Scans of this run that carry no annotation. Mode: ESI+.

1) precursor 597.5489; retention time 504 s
313.2735(33)
314.2676(2)
327.2978(2)
339.2858(4)
340.2815(2)
341.3016(23)
579.5394(100)
597.5500(2)

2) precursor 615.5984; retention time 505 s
313.2729(21)
314.2769(22)
341.3045(20)
342.3083(25)
579.5349(3)
580.5378(100)
598.5494(5)

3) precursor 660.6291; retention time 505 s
262.2535(6)
276.2680(19)
294.2776(4)
624.6086(10)
642.6156(100)
660.6210(92)

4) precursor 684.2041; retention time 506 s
147.0638(1)
207.0319(1)
221.0822(3)
266.9975(2)
281.0544(3)
295.0998(1)
341.0183(13)
355.0679(9)
384.3054(1)
400.9854(2)
429.0866(22)
475.0086(1)
489.0565(1)
563.0749(1)
684.2017(100)

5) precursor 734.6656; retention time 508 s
86.0709(5)
88.1121(17)
184.0719(100)
264.2546(3)
341.3072(4)
549.4802(6)
633.6201(7)
633.6443(9)
699.5887(17)
717.6202(4)
734.6588(97)

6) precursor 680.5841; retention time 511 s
59.0627(4)
265.2516(1)
285.2595(1)
286.2644(1)
303.2694(2)
304.2710(2)
305.2762(1)
341.3045(5)
342.3081(9)
343.3112(5)
355.2860(1)
377.3041(3)
378.3082(7)
379.3134(5)
381.3004(39)
383.3195(1)
407.3150(1)
409.3316(28)
439.2035(2)
495.2645(9)
551.3277(10)
575.5047(24)
603.5314(9)
604.6057(1)
607.3911(15)
645.5721(17)
663.4539(48)
663.5784(15)
680.5905(100)

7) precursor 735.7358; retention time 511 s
88.1131(18)
184.0722(3)
185.0744(1)
264.2674(2)
447.3349(1)
612.6026(1)
630.6196(15)
631.5912(1)
648.6258(7)
675.5301(1)
700.5991(1)
735.7321(100)

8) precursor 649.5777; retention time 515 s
262.2532(18)
263.2563(13)
264.2685(4)
265.2728(3)
280.2641(3)
281.2657(2)
601.6133(2)
613.6149(10)
631.5548(2)
631.6232(100)
649.5696(3)

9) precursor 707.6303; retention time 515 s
59.0628(72)
60.0678(6)
102.1287(4)
135.1199(4)
265.2446(5)
266.2773(7)
278.2825(21)
292.2700(7)
317.1151(6)
381.3010(47)
382.3023(72)
407.3145(43)
408.3232(78)
409.3305(53)
410.3337(83)
429.2417(8)
435.3530(9)
436.3347(10)
436.3578(10)
601.5122(7)
602.5312(100)
606.6053(10)
606.6373(7)
612.6031(6)
630.5515(37)
630.6210(31)
631.6187(14)
644.6318(39)
644.6570(9)
648.6307(9)
648.6665(8)
662.6449(30)
672.5894(10)
690.5753(30)
690.6128(14)
705.3568(6)

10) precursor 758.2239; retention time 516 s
147.0659(1)
184.0725(1)
207.0334(1)
221.0847(2)
266.9971(1)
281.0515(15)
295.1019(1)
326.9720(1)
341.0167(7)
355.0696(5)
415.0370(5)
429.0904(7)
503.1073(12)
741.2164(1)
755.8091(1)
758.2249(100)

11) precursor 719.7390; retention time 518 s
59.0635(15)
69.0464(2)
88.1133(25)
121.1026(3)
289.2538(6)
290.2629(5)
312.2620(6)
339.2897(10)
340.2920(5)
381.3143(3)
395.3059(5)
395.3270(4)
396.3102(9)
396.3252(5)
409.3317(7)
410.3436(6)
419.3170(10)
419.3601(3)
420.3550(5)
421.3438(2)
441.3075(2)
578.5098(2)
578.5380(11)
604.5221(8)
628.5518(5)
632.6357(19)
633.6403(20)
651.6370(24)
651.6700(2)
659.4877(4)
684.6004(18)
684.6249(2)
701.6600(7)
702.5966(27)
702.6248(12)
719.7358(100)

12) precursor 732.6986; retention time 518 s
59.0631(5)
71.0629(2)
124.9979(2)
184.0722(36)
332.2480(2)
339.2955(3)
340.3037(2)
341.2808(4)
367.3430(5)
369.3382(2)
386.3427(5)
414.3331(1)
425.3979(3)
591.5267(6)
591.6233(2)
645.6517(2)
647.5502(4)
647.6041(8)
656.6292(4)
672.5550(5)
672.5905(4)
672.6227(9)
672.6612(6)
674.6473(5)
697.6028(19)
715.5815(4)
715.6258(20)
732.6987(100)

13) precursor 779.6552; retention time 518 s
116.1407(3)
118.1265(3)
132.1397(3)
193.0221(3)
221.0453(4)
222.0520(3)
237.0546(2)
282.0463(2)
473.3407(2)
474.3435(5)
519.4442(2)
594.5656(4)
672.6099(4)
697.5773(100)
714.5866(4)
719.5204(6)
719.5558(9)
743.4372(4)
744.6193(29)
779.6535(62)

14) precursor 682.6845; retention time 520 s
59.0626(9)
327.2718(2)
328.2899(1)
340.2828(1)
356.3273(1)
367.3183(1)
369.3578(1)
382.3437(3)
383.3082(2)
383.3408(3)
394.3301(2)
395.3333(1)
411.3455(3)
423.3484(2)
495.2711(1)
496.2680(1)
497.2672(4)
497.2929(1)
552.3138(1)
552.3318(1)
552.3512(1)
553.3339(3)
577.5342(1)
608.3834(1)
609.3925(3)
609.4142(3)
619.6208(6)
624.6216(2)
647.5554(2)
647.5884(15)
647.6349(2)
665.4589(42)
665.5895(4)
665.6223(1)
672.6607(1)
682.6773(100)

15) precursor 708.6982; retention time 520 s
59.0626(6)
263.2314(1)
381.2866(1)
382.3076(1)
407.3210(1)
408.3162(1)
409.3260(1)
410.3378(3)
411.3302(2)
411.3464(1)
430.2393(1)
439.1983(1)
495.2549(1)
551.3439(2)
593.4958(1)
602.5089(1)
602.5425(1)
603.5288(4)
607.3706(2)
607.3954(2)
631.6142(1)
632.6240(1)
632.6502(1)
645.6272(2)
645.6497(2)
649.5806(1)
663.4590(5)
663.6821(2)
673.5872(1)
691.5966(1)
697.5824(1)
706.4691(1)
708.6934(100)

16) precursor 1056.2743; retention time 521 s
223.0637(1)
281.0491(4)
297.0748(1)
339.2857(2)
339.3062(1)
341.0154(4)
355.0671(11)
371.1014(12)
429.0860(7)
445.1223(13)
503.0879(1)
503.1051(1)
519.1375(3)
603.5375(15)
894.7038(1)
996.3608(1)
1021.8065(1)
1039.7867(1)
1056.2769(100)

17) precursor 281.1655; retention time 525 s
121.0305(4)
122.0303(4)
123.0349(4)
149.0222(61)
150.0261(79)
151.0270(100)
205.0861(5)
206.0876(7)
207.0894(19)
281.1646(26)

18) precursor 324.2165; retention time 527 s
84.0807(2)
127.0827(1)
149.0237(43)
205.0864(17)
279.1608(55)
307.1718(6)
324.2175(100)

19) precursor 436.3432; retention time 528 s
88.1143(8)
149.0239(40)
167.0351(16)
217.0451(7)
261.0389(5)
354.3846(6)
377.1308(16)
391.2830(75)
395.1121(2)
419.3175(34)
436.3449(100)

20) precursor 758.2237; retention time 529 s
147.0655(1)
184.0723(2)
207.0315(1)
221.0831(2)
267.0035(1)
281.0508(13)
326.9698(1)
341.0193(6)
355.0670(6)
369.1202(1)
400.9720(1)
415.0348(2)
415.0553(1)
429.0906(8)
475.0073(1)
503.1080(11)
758.2234(100)

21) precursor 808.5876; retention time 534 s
184.0734(4)
207.1792(2)
432.3542(10)
495.4471(5)
507.3972(3)
509.4193(40)
521.4585(24)
523.4694(9)
535.4335(35)
537.4527(44)
547.4880(3)
549.4830(37)
551.5045(5)
563.4703(28)
563.5118(2)
565.4850(6)
575.5029(4)
577.5085(15)
577.5347(5)
591.4846(6)
591.5019(8)
625.5244(7)
697.3289(2)
748.6118(100)
749.5195(6)
749.5595(3)
749.6063(4)
773.6230(3)
773.6800(3)
791.6686(6)
791.6978(5)
808.5833(86)

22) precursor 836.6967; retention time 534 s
253.2136(2)
285.2408(3)
311.2617(3)
339.2903(4)
519.4385(29)
521.4542(16)
535.4452(4)
536.4373(10)
537.4479(31)
545.4577(16)
547.4719(100)
548.4747(2)
549.4861(92)
551.4921(3)
563.4621(14)
563.5049(3)
564.4730(7)
565.4832(23)
573.4816(17)
575.4995(52)
576.5068(5)
577.5110(10)
591.4988(23)
603.5381(7)
605.5439(3)
651.5291(5)
672.6274(8)
759.5788(4)
783.6713(4)
783.7129(4)
801.6911(97)
818.7239(2)
819.7061(28)

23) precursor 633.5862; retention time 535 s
252.2667(11)
253.2710(7)
264.2682(100)
265.2711(78)
282.2782(16)
283.2810(13)
368.3877(3)
369.3894(4)
603.6238(10)
615.6290(39)

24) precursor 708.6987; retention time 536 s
59.0622(6)
265.2516(3)
409.3314(100)
437.3644(2)
603.5360(61)
632.6365(2)
691.5896(4)

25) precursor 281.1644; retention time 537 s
121.0261(3)
122.0311(4)
123.0324(3)
149.0228(64)
150.0262(86)
151.0272(100)
205.0838(3)
206.0909(12)
207.0907(21)
281.1634(30)

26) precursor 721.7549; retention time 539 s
311.2570(2)
339.2904(23)
340.2935(20)
397.2766(5)
421.3676(22)
422.3707(28)
450.4020(4)
604.5433(3)
686.6183(100)
704.6266(17)
721.7527(4)

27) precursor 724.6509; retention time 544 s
109.0987(1)
119.0952(1)
121.1038(1)
135.1177(1)
177.1627(1)
203.1806(1)
215.1824(1)
245.1925(2)
246.2036(1)
247.2167(1)
285.2571(1)
399.2921(1)
405.3433(1)
407.3662(2)
423.3511(6)
424.3555(17)
425.3610(15)
452.3721(1)
496.2590(1)
496.2735(1)
552.3336(1)
604.5491(2)
605.5435(8)
608.4040(3)
647.6630(1)
661.6614(1)
664.4510(15)
665.6658(1)
679.6935(2)
685.6257(1)
689.5968(1)
689.6454(3)
707.5951(1)
707.6182(2)
707.6468(2)
724.6436(100)

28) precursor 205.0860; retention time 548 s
57.0755(2)
65.0397(4)
78.9549(3)
119.9782(2)
121.0287(6)
122.9390(6)
149.0220(100)
163.9674(17)
170.9672(2)
205.0870(9)

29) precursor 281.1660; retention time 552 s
93.0332(2)
121.0286(3)
122.0328(4)
123.0343(3)
149.0233(54)
150.0266(66)
151.0281(100)
205.0867(5)
206.0908(7)
207.0915(19)
281.1652(23)

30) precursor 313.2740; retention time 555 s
65.0377(4)
67.0564(2)
81.0688(3)
85.1012(2)
91.0540(54)
93.0668(2)
149.0232(80)
205.0847(26)
235.2064(2)
235.9863(2)
239.0743(6)
257.2533(10)
278.2120(4)
281.2430(2)
296.1317(2)
296.2124(3)
313.2735(100)

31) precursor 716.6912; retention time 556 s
59.0622(13)
575.5114(2)
601.5377(1)
681.5968(1)
699.5407(1)
699.5836(3)
714.3828(1)
716.6945(100)

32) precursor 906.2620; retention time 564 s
147.0646(1)
207.0320(1)
221.0841(3)
267.0010(1)
281.0504(4)
295.1035(1)
341.0183(5)
355.0698(12)
400.9830(1)
415.0371(1)
429.0885(17)
489.0530(1)
503.1052(2)
577.1262(1)
589.5195(1)
603.5316(1)
651.1480(1)
870.7634(1)
871.7692(1)
889.2333(2)
906.2615(100)

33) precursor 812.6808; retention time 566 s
123.1147(4)
135.1176(4)
149.1329(6)
163.1473(4)
177.1640(4)
184.0725(5)
191.1786(4)
197.0809(78)
201.1627(4)
203.1756(4)
217.1949(4)
231.2092(3)
237.1120(6)
259.2407(3)
263.1270(4)
311.2520(4)
373.2338(4)
467.4104(27)
489.3918(6)
491.4081(5)
539.4044(5)
543.4390(19)
543.4755(4)
545.4526(15)
547.4726(7)
571.4727(7)
573.4983(4)
575.5049(3)
577.4236(5)
595.4865(6)
627.5354(12)
763.5992(5)
777.6151(10)
794.7418(15)
795.6297(100)
810.0857(3)

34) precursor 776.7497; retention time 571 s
256.2626(2)
266.2846(2)
284.2943(3)
302.3056(1)
453.3987(1)
476.4854(1)
477.3918(5)
479.4112(4)
491.4142(2)
493.4181(1)
494.4908(9)
504.5131(3)
505.4250(8)
507.4414(12)
512.5038(3)
517.4280(1)
519.4419(3)
520.5087(3)
522.5257(34)
531.4490(1)
533.4571(5)
535.4745(2)
538.5184(2)
540.5342(13)
545.4539(3)
547.4761(3)
559.4790(1)
561.4940(3)
573.4872(2)
575.4995(1)
587.5047(1)
589.5142(1)
603.5370(1)
758.7396(18)
759.6628(2)
776.7455(100)

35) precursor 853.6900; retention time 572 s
508.4408(7)
522.5282(3)
534.4686(3)
535.4666(5)
537.4694(4)
537.4921(4)
538.4919(5)
547.4880(3)
551.4463(3)
551.5097(13)
552.4612(10)
552.4849(7)
552.5096(13)
553.4851(3)
565.4768(8)
565.5050(4)
565.5297(3)
566.5017(26)
566.5479(3)
577.5140(8)
578.5117(4)
578.5344(5)
579.4929(35)
580.4999(64)
592.5413(4)
593.5142(5)
594.5164(12)
601.5187(4)
771.6210(8)
809.6371(3)
818.6544(11)
818.7480(3)
835.8029(5)
836.7018(5)
836.7372(9)
853.6917(100)

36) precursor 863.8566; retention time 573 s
88.1115(9)
225.1899(3)
339.2905(3)
536.4820(2)
549.4822(6)
550.4916(11)
563.4688(16)
563.5066(6)
564.4705(28)
565.4821(3)
565.5010(2)
572.4727(2)
575.5057(6)
576.5054(9)
577.5228(9)
578.5228(8)
579.5218(2)
590.4758(3)
591.5046(8)
591.5303(7)
592.4813(2)
592.5225(2)
603.5358(36)
604.5371(81)
606.5560(2)
758.7363(2)
758.7723(2)
776.7488(6)
776.7849(2)
781.5881(2)
781.6485(3)
828.6992(2)
845.7161(2)
846.7258(10)
846.7552(3)
863.8516(100)

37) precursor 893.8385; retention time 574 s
339.2895(3)
340.2936(2)
549.4861(3)
550.4936(5)
573.4892(2)
574.4941(4)
575.5020(32)
576.5064(59)
577.5161(10)
578.5223(19)
579.5258(2)
591.4982(5)
592.5007(18)
593.5063(27)
594.5110(29)
601.5201(3)
602.5211(7)
603.5347(38)
604.5378(100)
605.5439(14)
606.5485(21)
619.5274(4)
620.5318(8)
622.5419(2)
840.7554(4)
858.7623(56)
876.7721(27)

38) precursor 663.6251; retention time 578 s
327.0796(4)
383.1339(9)
439.2053(25)
495.2662(83)
551.3297(85)
607.3906(94)
663.6259(100)

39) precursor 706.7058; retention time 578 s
184.0735(6)
292.2982(8)
310.3069(3)
320.3319(18)
369.3529(7)
404.4263(4)
424.3873(2)
450.3929(2)
658.6779(2)
670.6812(6)
670.7066(5)
688.6913(100)
689.5966(5)
706.7052(28)

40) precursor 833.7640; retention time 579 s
59.0631(9)
221.0841(4)
309.2758(5)
355.0660(13)
356.0683(5)
435.3196(5)
532.4756(7)
534.4217(6)
534.4908(100)
536.5074(7)
549.4906(9)
550.4891(7)
550.5176(5)
560.5009(7)
562.4709(6)
562.5130(10)
577.5228(8)
773.6221(17)
816.7472(89)

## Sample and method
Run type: pooled QC
Method: positive mode QTOF lipidomics
Dataset: Metabolomics Workbench ST000678 - GNPS - Functional genomics study on Non Alcoholic fatty liver disease (NAFLD)
